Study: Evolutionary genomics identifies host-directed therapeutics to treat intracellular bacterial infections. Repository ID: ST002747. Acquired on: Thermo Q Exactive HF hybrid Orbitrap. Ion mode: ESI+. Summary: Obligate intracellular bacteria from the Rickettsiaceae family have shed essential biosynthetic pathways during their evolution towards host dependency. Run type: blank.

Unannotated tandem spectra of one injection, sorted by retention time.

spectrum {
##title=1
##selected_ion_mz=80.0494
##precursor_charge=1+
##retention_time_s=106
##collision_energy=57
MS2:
53.0388 -- 3.8
80.0495 -- 100.0
}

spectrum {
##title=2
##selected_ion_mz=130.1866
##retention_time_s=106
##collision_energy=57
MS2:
57.0701 -- 100.0
74.0964 -- 89.1
}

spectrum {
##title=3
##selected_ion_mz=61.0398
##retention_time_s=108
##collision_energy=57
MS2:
53.7289 -- 1.4
61.0398 -- 100.0
}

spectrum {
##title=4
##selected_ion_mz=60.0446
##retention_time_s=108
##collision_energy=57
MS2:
51.0491 -- 1.2
60.0446 -- 100.0
}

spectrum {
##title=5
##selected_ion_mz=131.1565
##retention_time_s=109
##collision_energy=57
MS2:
57.0700 -- 99.0
58.0734 -- 100.0
74.0964 -- 83.3
75.0997 -- 75.8
}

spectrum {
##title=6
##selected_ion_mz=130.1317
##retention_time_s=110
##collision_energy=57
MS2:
53.0025 -- 3.0
57.0701 -- 100.0
74.0964 -- 86.7
130.1357 -- 2.2
}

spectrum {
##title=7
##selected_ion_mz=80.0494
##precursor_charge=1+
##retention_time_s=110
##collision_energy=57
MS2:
53.0388 -- 3.5
80.0495 -- 100.0
}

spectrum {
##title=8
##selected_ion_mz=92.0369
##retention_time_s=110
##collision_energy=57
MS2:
52.0185 -- 100.0
62.8345 -- 50.8
84.6648 -- 67.1
}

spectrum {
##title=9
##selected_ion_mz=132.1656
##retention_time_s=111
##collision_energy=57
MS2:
58.0734 -- 31.2
72.0808 -- 16.2
82.9566 -- 13.0
86.0965 -- 100.0
132.1662 -- 77.7
}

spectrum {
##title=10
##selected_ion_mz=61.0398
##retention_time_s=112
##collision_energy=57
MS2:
52.8543 -- 1.2
61.0398 -- 100.0
}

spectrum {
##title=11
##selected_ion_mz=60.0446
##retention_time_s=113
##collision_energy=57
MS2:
58.3858 -- 1.2
60.0446 -- 100.0
}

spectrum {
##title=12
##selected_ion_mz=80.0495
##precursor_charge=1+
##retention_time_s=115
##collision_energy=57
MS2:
53.0388 -- 3.9
80.0495 -- 100.0
}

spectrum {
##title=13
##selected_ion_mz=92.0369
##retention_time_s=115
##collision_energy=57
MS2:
52.0185 -- 100.0
69.4347 -- 50.2
}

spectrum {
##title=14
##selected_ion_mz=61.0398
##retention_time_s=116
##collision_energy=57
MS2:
61.0398 -- 100.0
}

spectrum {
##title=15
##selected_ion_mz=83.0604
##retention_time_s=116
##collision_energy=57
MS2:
56.0497 -- 2.6
83.0604 -- 100.0
}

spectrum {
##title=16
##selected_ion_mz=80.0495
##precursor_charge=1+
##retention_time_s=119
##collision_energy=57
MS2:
53.0389 -- 3.8
80.0495 -- 100.0
}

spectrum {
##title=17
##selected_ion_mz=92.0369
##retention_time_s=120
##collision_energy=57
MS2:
52.0186 -- 100.0
62.9022 -- 54.7
64.0589 -- 54.5
}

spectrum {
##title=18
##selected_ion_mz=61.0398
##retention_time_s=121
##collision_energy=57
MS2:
56.8929 -- 1.1
61.0398 -- 100.0
}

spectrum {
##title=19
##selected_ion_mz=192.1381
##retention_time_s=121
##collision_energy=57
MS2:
55.0545 -- 4.6
67.0543 -- 5.5
68.9346 -- 4.6
95.8696 -- 3.9
96.0174 -- 4.0
96.0445 -- 8.4
108.0444 -- 8.5
148.9535 -- 5.6
164.1852 -- 4.2
192.1382 -- 100.0
}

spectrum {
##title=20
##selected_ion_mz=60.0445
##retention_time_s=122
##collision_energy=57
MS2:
53.5931 -- 1.3
60.0446 -- 100.0
}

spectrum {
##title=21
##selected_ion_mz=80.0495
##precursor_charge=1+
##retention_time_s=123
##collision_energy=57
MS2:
53.0388 -- 3.5
80.0495 -- 100.0
}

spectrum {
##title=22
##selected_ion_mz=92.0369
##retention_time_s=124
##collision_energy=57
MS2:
52.0185 -- 100.0
73.9094 -- 50.4
}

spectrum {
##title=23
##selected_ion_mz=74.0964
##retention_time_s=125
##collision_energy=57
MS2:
57.0700 -- 5.9
74.0964 -- 100.0
}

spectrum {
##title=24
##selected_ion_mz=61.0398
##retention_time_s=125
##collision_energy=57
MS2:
61.0398 -- 100.0
}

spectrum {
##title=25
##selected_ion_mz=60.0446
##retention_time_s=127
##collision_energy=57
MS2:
60.0446 -- 100.0
60.0810 -- 4.1
}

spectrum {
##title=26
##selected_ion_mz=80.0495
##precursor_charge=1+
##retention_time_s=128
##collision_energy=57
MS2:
53.0388 -- 3.4
80.0494 -- 100.0
}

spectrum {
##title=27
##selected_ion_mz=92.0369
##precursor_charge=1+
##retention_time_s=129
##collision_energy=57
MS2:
51.1094 -- 61.0
52.0185 -- 100.0
58.1824 -- 67.4
61.7124 -- 70.7
73.1926 -- 72.9
78.3290 -- 76.4
}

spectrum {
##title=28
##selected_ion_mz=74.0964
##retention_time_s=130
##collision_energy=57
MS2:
57.0701 -- 5.2
74.0964 -- 100.0
}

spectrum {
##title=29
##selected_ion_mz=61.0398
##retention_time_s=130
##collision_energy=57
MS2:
61.0398 -- 100.0
}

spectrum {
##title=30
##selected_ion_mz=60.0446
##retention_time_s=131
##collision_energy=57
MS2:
60.0446 -- 100.0
60.0809 -- 6.1
}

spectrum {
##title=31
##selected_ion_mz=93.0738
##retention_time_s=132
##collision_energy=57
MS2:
50.0455 -- 78.8
54.0494 -- 91.9
56.0589 -- 83.5
58.9862 -- 92.3
62.0641 -- 79.8
66.8832 -- 100.0
77.9585 -- 94.5
83.9857 -- 87.5
86.0282 -- 82.2
}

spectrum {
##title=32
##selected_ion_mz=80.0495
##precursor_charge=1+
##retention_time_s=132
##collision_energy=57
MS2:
53.0388 -- 3.5
80.0495 -- 100.0
}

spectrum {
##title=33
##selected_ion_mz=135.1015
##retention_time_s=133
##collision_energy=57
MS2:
50.2211 -- 96.8
53.3323 -- 87.3
63.8958 -- 100.0
77.7053 -- 93.7
83.1308 -- 87.2
101.7615 -- 88.0
106.9131 -- 90.6
}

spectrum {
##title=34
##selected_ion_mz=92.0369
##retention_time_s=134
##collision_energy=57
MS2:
50.1044 -- 54.1
52.0186 -- 100.0
58.2461 -- 57.6
59.9801 -- 56.5
61.3324 -- 53.6
83.6790 -- 56.8
}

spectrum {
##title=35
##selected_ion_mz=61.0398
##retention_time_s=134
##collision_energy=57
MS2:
56.9884 -- 1.1
61.0398 -- 100.0
}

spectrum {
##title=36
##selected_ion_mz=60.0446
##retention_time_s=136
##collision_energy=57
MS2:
60.0446 -- 100.0
60.0671 -- 1.1
60.0809 -- 6.0
}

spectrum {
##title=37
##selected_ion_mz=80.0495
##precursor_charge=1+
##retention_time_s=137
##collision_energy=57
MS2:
53.0389 -- 3.6
80.0495 -- 100.0
}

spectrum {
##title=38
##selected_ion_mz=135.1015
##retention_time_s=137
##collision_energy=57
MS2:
59.0493 -- 100.0
111.9978 -- 96.3
}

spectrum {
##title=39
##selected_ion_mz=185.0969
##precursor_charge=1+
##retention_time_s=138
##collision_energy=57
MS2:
58.0701 -- 9.0
100.0803 -- 13.5
104.9036 -- 3.0
107.0599 -- 3.6
110.0650 -- 100.0
114.9562 -- 4.5
116.9718 -- 9.1
119.0600 -- 3.2
121.0755 -- 4.0
149.0716 -- 3.2
185.0931 -- 5.3
}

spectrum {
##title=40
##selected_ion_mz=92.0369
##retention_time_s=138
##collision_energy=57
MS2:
51.3520 -- 62.5
52.0185 -- 100.0
53.3153 -- 60.3
54.6525 -- 54.3
56.8014 -- 49.8
59.1999 -- 66.3
80.3370 -- 67.4
}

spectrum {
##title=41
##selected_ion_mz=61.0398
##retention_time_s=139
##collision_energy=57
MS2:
59.9319 -- 1.3
61.0398 -- 100.0
}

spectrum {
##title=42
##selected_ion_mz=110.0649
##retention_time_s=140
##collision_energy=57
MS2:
58.0701 -- 49.8
82.0700 -- 20.7
82.8766 -- 9.9
100.0806 -- 100.0
110.0661 -- 80.5
}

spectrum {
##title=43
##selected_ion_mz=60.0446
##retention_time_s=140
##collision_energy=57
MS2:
60.0446 -- 100.0
60.0809 -- 3.8
}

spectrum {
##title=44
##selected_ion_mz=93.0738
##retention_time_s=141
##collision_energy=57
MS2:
62.8620 -- 98.6
64.3018 -- 100.0
}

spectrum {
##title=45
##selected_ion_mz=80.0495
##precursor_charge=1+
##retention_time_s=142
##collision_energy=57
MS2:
53.0388 -- 3.9
80.0495 -- 100.0
}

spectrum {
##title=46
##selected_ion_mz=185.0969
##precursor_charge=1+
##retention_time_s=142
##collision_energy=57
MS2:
58.0701 -- 8.1
82.0702 -- 4.1
100.0806 -- 14.3
110.0649 -- 100.0
110.0760 -- 13.0
116.9718 -- 2.6
}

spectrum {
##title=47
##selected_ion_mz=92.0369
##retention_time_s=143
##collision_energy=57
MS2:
52.0185 -- 100.0
79.4959 -- 55.1
87.9439 -- 54.2
}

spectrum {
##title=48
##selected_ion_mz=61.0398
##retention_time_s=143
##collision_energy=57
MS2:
61.0398 -- 100.0
}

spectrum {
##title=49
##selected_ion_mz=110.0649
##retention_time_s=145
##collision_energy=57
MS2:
51.0233 -- 8.3
58.0701 -- 46.7
82.0698 -- 18.8
100.0804 -- 100.0
110.0648 -- 87.6
}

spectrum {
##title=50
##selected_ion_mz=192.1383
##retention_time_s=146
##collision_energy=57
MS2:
96.0440 -- 7.8
108.0448 -- 6.6
122.0601 -- 4.8
127.8449 -- 4.4
192.1383 -- 100.0
}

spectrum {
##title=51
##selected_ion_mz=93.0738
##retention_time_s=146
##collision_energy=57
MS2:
56.0852 -- 82.7
67.8162 -- 87.2
71.6647 -- 97.5
80.7988 -- 100.0
}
